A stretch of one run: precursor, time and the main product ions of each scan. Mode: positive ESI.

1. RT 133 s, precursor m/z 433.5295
#mz  int
84.040  226
86.093  242
101.065  126
110.066  306
129.095  120
183.141  114
193.099  146
217.108  414
221.093  222
235.110  117
285.090  119
296.147  205
314.155  184
355.828  127
374.153  171
388.152  999
388.653  387
389.151  165

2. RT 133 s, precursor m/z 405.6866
#mz  int
84.039  44
84.076  53
86.091  57
91.048  76
119.041  81
120.073  66
129.094  124
130.042  53
136.067  999
137.070  93
147.035  118
147.068  131
181.087  149
244.115  436
245.118  69
292.112  61
391.174  86
405.687  51

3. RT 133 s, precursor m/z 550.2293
#mz  int
86.091  119
110.064  599
111.066  38
137.062  233
147.067  63
165.056  172
173.118  99
193.049  134
201.111  68
227.100  214
234.095  128
314.189  46
347.173  48
443.177  68
461.187  42
532.220  999
533.222  282
550.229  468

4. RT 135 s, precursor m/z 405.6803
#mz  int
84.038  76
84.074  102
86.090  167
91.046  92
110.062  59
119.040  106
120.072  206
129.092  181
130.038  67
136.065  999
137.068  138
147.033  95
147.065  114
180.063  82
181.083  136
233.148  170
244.111  368
391.168  65

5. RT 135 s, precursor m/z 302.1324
#mz  int
84.037  734
84.074  107
86.088  219
101.062  105
110.060  138
116.060  135
120.069  145
130.038  788
136.062  955
137.063  139
147.064  355
169.117  421
197.110  999
215.107  237
227.081  438
233.107  480
244.107  811
261.099  348

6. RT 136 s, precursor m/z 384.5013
#mz  int
84.036  340
84.073  155
86.088  340
101.061  316
110.061  999
155.078  388
183.133  184
199.089  158
207.103  146
217.099  359
235.096  145
244.142  216
249.072  146
259.111  216
266.100  332
296.132  213
315.124  412
363.145  673

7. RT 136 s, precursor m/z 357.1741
#mz  int
84.035  469
84.071  344
86.087  999
102.044  269
115.074  193
129.088  808
130.035  246
148.044  790
183.129  104
198.102  134
213.124  213
226.095  796
227.118  153
228.146  158
261.116  216
325.188  96
339.165  326
342.212  195

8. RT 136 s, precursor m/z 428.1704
#mz  int
84.035  213
86.086  279
101.059  180
110.059  600
155.075  176
166.043  203
183.130  242
211.121  136
217.095  477
266.096  148
269.077  510
296.129  201
302.113  131
314.138  217
363.139  160
366.134  156
380.130  999
397.123  200

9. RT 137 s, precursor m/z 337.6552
#mz  int
84.070  513
86.085  171
91.043  47
101.094  58
110.057  121
116.056  999
120.066  202
129.086  401
136.058  580
181.110  93
183.126  58
233.100  86
240.099  53
244.099  48
244.136  112
261.093  73
281.163  93
299.170  258

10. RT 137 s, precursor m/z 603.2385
#mz  int
110.057  30
130.034  52
136.058  126
147.058  186
169.112  96
197.104  106
217.091  32
227.074  44
233.099  74
244.099  638
245.102  72
261.092  32
314.131  48
360.146  38
407.141  101
408.145  29
504.183  63
603.238  999

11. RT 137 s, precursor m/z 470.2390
#mz  int
86.085  347
110.057  120
127.071  78
129.085  78
130.034  99
147.058  275
155.062  90
169.112  116
183.126  304
211.118  291
244.099  87
260.128  108
302.134  208
324.187  121
339.198  137
357.169  455
367.191  106
470.239  999

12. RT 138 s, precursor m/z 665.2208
#mz  int
86.084  125
136.056  230
201.095  180
203.074  999
204.076  75
229.086  461
231.064  55
244.096  78
300.112  313
366.113  94
435.163  274
436.166  62
463.153  279
464.157  71
605.205  59
662.730  441
663.230  292
665.222  216

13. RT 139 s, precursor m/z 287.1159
#mz  int
112.069  138
113.052  46
116.052  999
117.055  47
120.061  126
127.066  107
142.075  415
155.057  69
156.070  46
157.083  50
169.082  117
186.105  212
197.072  57
214.096  663
215.099  59
217.099  26
263.097  21

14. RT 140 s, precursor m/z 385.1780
#mz  int
86.081  97
127.064  179
143.093  21
155.055  181
169.105  48
171.083  45
215.102  999
216.105  141
254.106  21
268.119  75
272.114  545
273.117  65
339.181  52
385.178  169

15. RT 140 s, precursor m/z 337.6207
#mz  int
84.030  97
86.081  21
115.067  28
120.060  30
130.027  178
136.052  119
143.093  727
144.095  46
147.051  199
166.067  21
171.083  151
227.064  106
233.088  225
234.090  21
244.087  999
245.091  105
261.078  144
268.120  39

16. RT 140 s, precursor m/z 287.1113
#mz  int
86.081  55
112.067  126
113.050  46
116.050  999
117.054  60
120.059  135
127.064  110
140.058  23
142.073  333
155.054  62
156.069  26
157.081  28
169.080  145
186.102  163
197.069  58
214.093  582
215.094  77
217.101  26

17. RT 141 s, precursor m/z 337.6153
#mz  int
84.028  82
86.081  71
116.049  36
120.058  67
129.077  36
130.025  168
136.050  141
143.091  758
144.092  51
147.049  255
171.080  202
227.060  129
233.085  218
234.088  27
244.083  999
245.085  107
261.075  150
268.115  47

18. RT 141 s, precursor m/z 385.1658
#mz  int
86.078  70
127.060  119
155.050  136
169.099  43
171.078  36
215.095  999
216.098  111
268.111  57
272.105  459
273.108  54
339.170  38
385.166  118

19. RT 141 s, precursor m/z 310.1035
#mz  int
84.063  143
104.031  834
105.033  34
106.027  36
116.046  38
120.056  161
129.076  94
130.060  95
147.082  161
199.076  31
217.089  160
226.110  94
227.101  21
244.115  999
245.081  129
286.107  81

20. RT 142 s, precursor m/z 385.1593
#mz  int
86.077  74
127.058  142
155.047  124
169.095  38
171.075  29
215.091  999
216.094  82
268.107  50
272.100  331
273.103  43
339.164  27
385.160  115

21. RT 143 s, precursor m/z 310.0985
#mz  int
84.062  306
86.077  45
101.085  38
104.029  922
116.045  106
120.054  279
129.073  170
130.058  172
147.081  225
199.073  46
217.085  179
226.106  125
238.077  39
244.112  999
245.085  147
251.066  46
279.057  39
286.103  120

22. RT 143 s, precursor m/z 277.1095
#mz  int
84.026  468
84.062  183
86.077  999
98.039  87
101.048  66
115.061  109
129.076  76
130.021  451
136.048  77
147.043  202
169.097  168
183.109  380
197.085  152
211.097  776
212.099  91
215.094  77
227.054  310
244.075  417

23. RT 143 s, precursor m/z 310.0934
#mz  int
84.060  182
86.076  101
104.028  972
116.043  222
120.053  224
129.070  144
130.021  60
130.055  99
147.077  159
199.070  97
217.082  190
226.101  80
238.073  60
244.109  999
245.073  161
245.107  182
251.061  57
286.096  91

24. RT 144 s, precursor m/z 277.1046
#mz  int
84.023  327
84.061  130
86.076  999
98.036  96
101.047  125
107.022  113
115.057  84
120.049  94
129.072  91
130.018  329
136.045  206
147.041  188
169.093  191
183.107  332
197.082  124
211.095  594
227.049  274
244.072  523

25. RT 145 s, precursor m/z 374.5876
#mz  int
84.021  74
84.058  65
102.027  76
104.024  81
120.048  61
129.067  74
130.051  59
147.073  131
167.036  632
168.039  60
185.042  327
215.027  112
217.075  161
226.094  77
233.033  390
244.100  999
245.081  137
245.097  126

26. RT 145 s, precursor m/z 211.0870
#mz  int
86.073  124
87.077  5
98.033  38
114.059  39
127.052  12
137.033  11
138.090  61
153.023  20
154.031  114
155.039  9
155.113  30
166.081  11
183.099  114
184.106  8
194.065  8
211.087  999

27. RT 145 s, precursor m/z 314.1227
#mz  int
84.057  50
86.073  193
98.070  106
110.041  32
112.081  270
116.039  86
120.048  63
129.069  37
141.101  47
155.075  295
166.050  58
169.088  170
197.075  313
198.078  33
201.068  999
202.072  115
302.072  31
314.123  145

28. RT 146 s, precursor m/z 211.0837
#mz  int
86.071  117
98.032  32
114.058  19
127.050  6
138.088  39
153.021  7
154.029  61
155.034  11
155.109  22
183.097  87
184.100  10
194.064  5
195.036  11
211.084  999

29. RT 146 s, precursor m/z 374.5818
#mz  int
84.020  71
84.056  82
102.025  74
104.023  89
116.037  116
120.046  81
129.065  88
130.049  91
147.070  124
167.033  682
185.040  345
215.023  114
217.070  185
226.091  68
233.028  446
244.096  999
245.077  107
245.095  121

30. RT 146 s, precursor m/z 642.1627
#mz  int
86.071  45
115.053  114
143.077  46
198.066  111
212.043  39
226.054  271
230.049  40
244.059  91
245.044  41
355.059  120
357.075  70
396.110  43
455.084  40
472.105  999
473.108  191
525.118  101
640.181  69
642.161  168

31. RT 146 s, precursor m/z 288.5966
#mz  int
83.036  27
86.071  304
93.018  26
95.033  38
110.039  999
111.042  57
116.037  767
117.039  62
138.026  66
161.062  37
178.083  223
183.098  38
206.069  35
211.084  25
223.092  421
224.095  49
251.079  501
252.081  61

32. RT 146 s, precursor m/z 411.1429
#mz  int
83.036  62
112.079  73
116.036  56
139.083  229
141.098  49
153.058  258
167.070  143
169.085  193
181.046  73
195.057  304
197.072  341
215.077  999
216.081  102
294.095  40
298.091  476
299.093  70
365.151  41
411.143  263

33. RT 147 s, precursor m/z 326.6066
#mz  int
84.019  69
86.070  362
115.051  30
130.010  143
147.032  228
169.082  247
183.094  26
185.109  433
186.112  46
191.089  54
197.069  159
211.080  39
213.096  193
227.034  170
244.056  999
245.058  98
310.118  155
311.120  27

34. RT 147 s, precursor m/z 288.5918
#mz  int
83.035  39
86.070  263
95.032  36
110.037  999
111.040  64
116.035  836
117.038  41
138.024  36
161.060  38
178.080  238
179.082  23
183.093  41
206.067  45
211.081  20
223.088  415
224.090  41
251.074  454
252.077  58

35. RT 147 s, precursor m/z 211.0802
#mz  int
82.039  6
86.070  104
98.029  26
111.993  6
114.057  51
127.050  6
138.087  84
139.088  6
153.017  19
154.027  88
155.032  10
155.110  18
167.100  5
183.093  106
184.096  9
195.032  15
209.070  8
211.080  999

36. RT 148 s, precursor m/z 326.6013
#mz  int
84.017  65
86.069  345
115.049  29
130.008  154
147.029  232
169.080  221
170.083  22
183.091  27
185.106  437
186.109  45
191.086  46
197.066  158
211.077  40
213.092  171
227.031  161
244.052  999
245.055  108
310.114  138

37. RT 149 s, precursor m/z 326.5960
#mz  int
84.016  74
86.068  361
115.048  29
128.063  45
130.006  147
147.027  222
169.077  217
185.103  435
186.105  35
191.082  40
197.062  152
211.073  37
213.089  197
227.027  168
244.048  999
245.051  114
310.108  131
311.113  27

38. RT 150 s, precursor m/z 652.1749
#mz  int
86.066  35
130.004  50
147.025  151
169.074  150
185.100  102
197.059  104
211.070  25
213.086  115
227.024  41
244.044  999
245.045  121
310.104  106
381.152  43
409.137  166
410.141  32
440.096  387
441.098  88
652.174  187

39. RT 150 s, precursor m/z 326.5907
#mz  int
84.015  73
86.066  440
116.028  69
128.062  390
130.003  194
147.024  226
169.074  261
185.100  410
195.046  65
197.060  179
211.069  45
213.049  112
213.085  180
217.042  83
227.023  187
244.044  999
245.042  158
310.103  159

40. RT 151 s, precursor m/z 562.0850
#mz  int
86.065  23
104.014  131
130.038  94
141.014  30
157.040  23
175.044  60
183.082  23
185.025  100
203.028  77
229.071  999
230.074  128
316.017  102
334.021  23
360.063  138
361.066  26
562.089  36

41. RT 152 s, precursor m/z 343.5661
#mz  int
86.062  77
112.042  128
120.032  93
127.036  92
142.041  294
155.020  80
156.033  174
157.046  55
169.041  200
183.077  53
186.060  136
197.025  95
214.044  357
217.047  47
229.064  999
230.066  104
243.037  56
311.059  115

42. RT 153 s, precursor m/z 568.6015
#mz  int
84.045  33
86.060  47
115.038  55
129.048  80
133.004  38
183.073  21
197.047  35
198.041  67
212.999  75
214.067  21
226.024  225
227.026  24
230.018  999
231.020  100
243.036  23
329.046  24
339.063  80
468.050  53

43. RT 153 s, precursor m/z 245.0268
#mz  int
86.061  16
98.020  39
103.010  16
111.980  23
120.031  351
121.032  30
125.020  14
126.026  14
130.994  19
148.014  31
153.002  57
154.010  421
155.012  35
172.040  69
217.044  100
218.045  12
228.004  12
245.027  999

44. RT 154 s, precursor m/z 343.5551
#mz  int
86.059  154
112.038  189
120.028  99
127.032  137
142.036  312
155.015  105
156.027  157
157.041  79
169.036  260
183.071  76
186.056  205
197.019  125
214.038  461
215.047  64
217.040  79
229.056  999
230.059  87
311.049  108

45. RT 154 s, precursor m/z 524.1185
#mz  int
86.058  141
116.020  302
169.061  705
170.063  60
185.085  218
197.044  999
198.047  118
213.068  223
215.047  77
310.079  367
311.081  76
312.058  963
313.060  164
326.067  58
381.123  124
409.106  291
410.110  65
524.119  68

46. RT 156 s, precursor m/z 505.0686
#mz  int
86.057  61
136.012  229
229.049  999
230.006  20
230.051  121
249.044  105
277.027  32

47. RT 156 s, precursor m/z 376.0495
#mz  int
86.056  101
103.007  30
110.019  55
116.015  27
120.025  381
121.027  32
183.064  22
185.080  27
217.033  169
218.030  23
229.049  999
230.051  102
245.015  179
251.035  21
279.041  23
376.050  359

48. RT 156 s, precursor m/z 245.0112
#mz  int
91.009  11
98.011  74
103.005  10
120.023  460
121.025  32
126.018  10
130.986  14
137.005  12
152.993  22
154.000  231
155.002  15
172.030  37
217.029  68
218.033  14
245.011  999

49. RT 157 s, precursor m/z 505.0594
#mz  int
86.055  84
115.031  20
136.010  228
197.035  20
198.030  26
212.986  32
226.010  58
229.045  999
230.003  289
230.047  105
231.007  24
249.041  115
277.023  36
468.023  23

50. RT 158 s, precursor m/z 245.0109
#mz  int
93.023  10
98.013  85
103.004  17
120.023  406
121.026  42
125.011  11
130.984  15
152.991  49
153.999  329
155.001  36
172.027  20
189.055  12
197.039  21
198.089  12
217.030  97
217.079  11
218.034  22
245.012  999

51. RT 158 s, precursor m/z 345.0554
#mz  int
86.055  241
110.018  999
111.019  51
116.014  330
138.000  52
165.981  80
178.048  295
183.063  65
206.031  46
211.043  47
217.045  62
223.048  494
224.051  53
229.045  565
230.047  52
234.010  57
251.030  733
252.032  88

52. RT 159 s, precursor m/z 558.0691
#mz  int
171.069  36
199.051  28
263.017  235
264.019  39
360.024  999
361.027  207
362.028  24

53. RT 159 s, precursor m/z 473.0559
#mz  int
120.025  68
217.033  163
218.034  24
229.048  999
230.050  119
245.015  113
246.018  22
376.048  66
473.056  72

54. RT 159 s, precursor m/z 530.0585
#mz  int
120.026  72
127.029  267
155.012  249
229.052  999
230.054  123
274.031  38
284.011  35
302.014  114
376.055  79
399.023  41
530.060  161

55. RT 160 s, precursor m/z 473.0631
#mz  int
120.026  54
183.067  26
217.035  151
218.037  23
229.052  999
230.053  116
245.018  137
376.054  72
473.063  75

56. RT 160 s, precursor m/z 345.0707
#mz  int
86.059  296
110.022  999
111.027  54
116.019  354
138.007  58
178.056  271
183.068  60
211.057  81
223.057  380
224.062  75
227.076  80
229.055  598
230.059  80
234.022  71
244.024  131
251.041  843
252.044  158
255.057  100

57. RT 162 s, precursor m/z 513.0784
#mz  int
84.010  60
86.061  44
101.029  37
120.032  165
126.003  48
167.050  37
171.080  280
195.033  60
199.064  145
217.045  136
227.010  47
245.014  999
246.017  121
292.048  53
342.042  107
455.081  107
456.083  36
472.101  45

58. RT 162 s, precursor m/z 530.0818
#mz  int
120.031  64
127.035  253
155.018  250
229.062  999
230.064  119
274.044  36
284.023  32
302.027  101
376.070  82
399.041  43
530.083  152

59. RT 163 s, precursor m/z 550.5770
#mz  int
120.033  47
127.037  67
133.009  46
136.022  284
155.020  176
183.078  95
213.003  100
217.049  149
230.023  999
231.025  104
235.052  163
245.032  93
252.035  39
263.036  79
337.092  121
360.051  43
365.075  180
366.078  38

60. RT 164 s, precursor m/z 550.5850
#mz  int
120.035  61
127.038  51
133.010  42
136.024  306
155.023  189
183.080  101
213.007  84
217.052  159
230.027  999
231.029  108
235.055  177
245.035  111
252.039  51
263.039  103
337.097  139
360.058  44
365.081  225
366.084  47

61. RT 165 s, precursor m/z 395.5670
#mz  int
86.064  410
110.032  242
116.027  320
120.038  516
127.041  230
136.026  599
145.024  525
156.022  246
183.084  242
203.008  280
217.017  225
217.055  437
229.014  421
229.072  999
237.047  244
245.039  323
261.028  303
302.042  315

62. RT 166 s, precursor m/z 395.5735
#mz  int
86.065  791
110.031  418
116.030  999
120.040  755
136.029  954
145.027  304
146.030  292
203.010  409
217.030  340
217.057  559
227.039  421
229.016  304
229.077  945
245.041  391
261.037  463
302.047  340
318.034  274
394.041  367

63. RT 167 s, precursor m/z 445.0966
#mz  int
86.068  79
120.041  124
127.045  125
136.030  999
137.033  98
155.029  157
217.061  269
229.078  530
230.083  105
235.066  599
236.068  83
245.047  224
263.052  159
286.081  123
383.101  617
384.104  138
399.070  324
400.075  83

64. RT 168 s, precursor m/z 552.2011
#mz  int
86.068  236
126.016  41
136.034  76
155.032  43
183.091  286
200.075  38
211.077  319
212.082  50
229.082  999
230.039  144
230.086  119
324.127  277
325.128  52
326.105  33
342.130  120
421.150  33
439.150  102
552.200  822

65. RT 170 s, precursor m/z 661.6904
#mz  int
84.022  94
86.073  172
101.043  71
120.047  88
169.087  88
171.066  98
197.076  106
199.054  118
229.092  110
244.063  91
245.046  999
246.050  108
296.121  65
298.094  136
397.134  97
496.181  154
583.167  100
584.169  61

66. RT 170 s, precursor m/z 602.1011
#mz  int
86.073  173
116.039  600
120.048  351
160.007  167
167.035  336
217.074  905
229.092  220
230.051  158
245.062  634
246.068  121
263.065  160
340.041  864
360.093  999
361.096  238
459.083  428
460.083  146
487.073  326
602.100  130

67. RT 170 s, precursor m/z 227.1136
#mz  int
81.056  19
84.059  29
86.073  610
87.079  82
98.072  30
106.035  19
114.038  19
114.064  74
124.078  21
153.015  20
154.114  86
158.081  19
181.048  31
182.103  196
199.092  18
199.124  198
200.131  38
227.114  999

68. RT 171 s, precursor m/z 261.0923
#mz  int
86.074  227
103.027  26
105.042  49
113.007  37
114.012  51
114.061  77
120.049  957
121.052  102
132.047  32
136.044  25
170.064  36
188.094  124
189.097  38
216.084  230
217.083  22
233.104  216
234.109  46
261.092  999

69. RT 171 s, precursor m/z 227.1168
#mz  int
81.047  23
86.074  762
113.043  29
114.061  162
115.065  29
121.035  21
141.063  23
154.126  55
169.053  22
170.061  23
181.057  35
182.071  25
182.109  117
183.108  43
199.127  78
200.135  50
205.039  23
227.117  999

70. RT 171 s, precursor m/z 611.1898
#mz  int
86.074  155
120.049  266
169.090  222
171.104  261
174.021  593
197.077  252
199.093  417
217.078  207
227.043  200
245.050  999
259.089  189
287.076  426
296.120  176
298.136  151
342.093  189
344.092  480
455.150  135
583.172  279

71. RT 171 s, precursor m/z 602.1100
#mz  int
86.074  163
116.039  520
120.049  374
160.008  141
167.038  305
217.078  930
218.080  143
229.096  177
230.053  112
245.066  487
246.070  124
263.070  240
340.045  575
360.099  999
361.100  202
459.089  403
460.092  119
487.075  342

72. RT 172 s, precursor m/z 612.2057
#mz  int
86.075  135
120.051  177
171.107  284
174.024  842
197.081  158
199.059  138
199.096  634
217.081  141
227.047  232
245.054  744
259.093  358
287.081  999
288.084  140
298.141  181
342.098  164
344.099  693
345.101  132
583.182  329

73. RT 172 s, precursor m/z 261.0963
#mz  int
86.075  309
105.041  32
113.007  83
114.014  48
119.041  40
120.051  999
121.057  38
129.036  34
132.049  60
148.044  69
153.061  25
188.098  133
189.097  45
216.085  147
220.057  79
233.108  353
234.187  34
261.096  835

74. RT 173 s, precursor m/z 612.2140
#mz  int
86.076  108
120.054  133
171.110  178
174.026  622
199.098  419
217.084  108
227.051  186
230.062  124
245.058  533
259.096  344
287.085  999
288.089  164
298.145  139
342.103  96
344.104  482
345.105  90
583.193  231
584.191  87

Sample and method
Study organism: Escherichia coli
Instrument: maXis 4G
Study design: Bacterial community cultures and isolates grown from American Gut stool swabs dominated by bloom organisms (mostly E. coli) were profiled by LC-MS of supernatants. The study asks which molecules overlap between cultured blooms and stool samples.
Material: culture supernatant
Medium: tryptic soy broth
Extract: solid-phase extraction, methanol eluate
Title: AMG Bloom Attack
Accession: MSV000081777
